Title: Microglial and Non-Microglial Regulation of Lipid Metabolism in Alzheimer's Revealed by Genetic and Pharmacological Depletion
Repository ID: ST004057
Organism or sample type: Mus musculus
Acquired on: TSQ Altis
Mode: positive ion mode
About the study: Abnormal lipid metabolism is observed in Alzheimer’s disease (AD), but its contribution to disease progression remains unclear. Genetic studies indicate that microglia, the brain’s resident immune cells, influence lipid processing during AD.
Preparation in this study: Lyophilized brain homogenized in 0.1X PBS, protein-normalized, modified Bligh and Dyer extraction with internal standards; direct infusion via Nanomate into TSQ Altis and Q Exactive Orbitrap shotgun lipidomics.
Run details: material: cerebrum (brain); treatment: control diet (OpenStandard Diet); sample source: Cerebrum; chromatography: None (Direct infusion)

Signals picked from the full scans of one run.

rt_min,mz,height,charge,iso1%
0.03,521.0,5.5e5,-,-
0.05,371.1,9.1e6,1,30
0.05,196.9,3.8e6,1,11
0.05,256.8,3.2e6,-,-
0.05,355.1,2.9e6,-,-
0.05,239.1,2.7e6,1,11
0.05,327.1,2.6e6,1,22
0.05,429.2,2.1e6,1,33
0.05,254.8,1.9e6,-,-
0.05,357.1,1.8e6,-,-
0.05,198.9,1.8e6,-,-
0.05,258.8,1.7e6,-,-
0.05,167.0,1.7e6,1,9
0.05,243.0,1.3e6,-,-
0.05,399.2,1.1e6,-,-
0.05,242.1,9.5e5,-,-
0.05,297.1,9.4e5,-,-
0.05,502.3,9.1e5,-,-
0.05,315.0,7.9e5,-,-
0.05,446.3,7.6e5,1,47
0.05,209.0,7.5e5,-,-
0.05,313.1,7.4e5,1,33
0.05,164.9,7.4e5,-,-
0.05,299.0,7.3e5,-,-
0.05,449.2,6.6e5,-,-
0.05,487.1,6.0e5,-,-
0.05,489.2,5.7e5,-,-
0.05,281.1,5.7e5,-,-
0.05,503.3,5.6e5,-,-
0.05,265.1,5.2e5,-,-
0.05,417.1,5.1e5,-,-
0.05,200.1,4.8e5,-,-
0.05,164.0,4.7e5,-,-
0.05,376.2,4.0e5,-,-
0.05,231.0,3.8e5,-,-
0.05,218.0,3.7e5,-,-
0.05,215.1,3.6e5,-,-
0.05,476.3,3.3e5,-,-
0.05,374.2,3.2e5,-,-
0.05,247.0,2.9e5,-,-
0.05,520.2,2.9e5,-,-
0.05,206.0,2.8e5,-,-
0.05,166.0,2.5e5,-,-
0.05,272.2,2.2e5,-,-
0.05,221.1,2.2e5,-,-
0.05,180.0,2.1e5,-,-
0.05,521.5,2.1e5,-,-
0.05,282.1,1.9e5,-,-
0.05,248.0,1.8e5,-,-
0.05,234.0,1.5e5,-,-
0.05,236.1,9.9e4,-,-
0.05,254.1,8.3e4,-,-
0.05,208.0,7.8e4,-,-
0.06,182.1,8.0e6,1,23
0.06,285.1,2.5e6,1,13
0.06,174.1,2.3e6,-,-
0.06,279.0,1.6e6,-,-
0.06,351.1,1.1e6,-,-
0.06,350.1,9.5e5,-,-
0.06,363.2,9.2e5,-,-
0.06,339.1,9.0e5,-,-
0.06,201.0,8.7e5,-,-
0.06,338.1,6.3e5,-,-
0.06,262.0,5.7e5,-,-
0.06,263.0,5.5e5,-,-
0.06,293.1,5.3e5,-,-
0.06,181.0,5.1e5,-,-
0.06,237.0,4.7e5,1,20
0.06,186.1,4.5e5,-,-
0.06,343.1,4.5e5,-,-
0.06,277.1,4.2e5,-,-
0.06,295.1,4.2e5,-,-
0.06,419.2,3.9e5,-,-
0.06,193.0,3.3e5,-,-
0.06,203.0,2.4e5,1,16
0.06,194.0,2.3e5,-,-
0.06,290.1,1.6e5,-,-
0.06,232.1,1.6e5,-,-
0.06,192.0,1.4e5,-,-
0.06,274.1,1.3e5,-,-
0.06,346.2,1.2e5,-,-
0.06,252.0,1.1e5,-,-
0.06,172.0,9.6e4,-,-
0.06,270.1,9.2e4,-,-
0.06,188.0,9.0e4,-,-
0.06,170.0,8.6e4,-,-
0.06,196.0,8.5e4,-,-
0.06,156.0,6.8e4,-,-
0.06,162.0,5.4e4,-,-
0.06,224.0,4.8e4,-,-
0.06,190.1,3.8e4,-,-
0.06,152.0,2.4e4,-,-
0.08,566.5,1.2e5,-,-
0.08,478.7,1.0e5,-,-
0.08,178.0,8.5e4,-,-
0.08,276.1,5.7e4,-,-
0.08,176.0,3.6e4,-,-
0.09,469.0,1.5e5,-,-
0.09,491.9,1.0e5,-,-
0.11,558.4,5.8e4,-,-
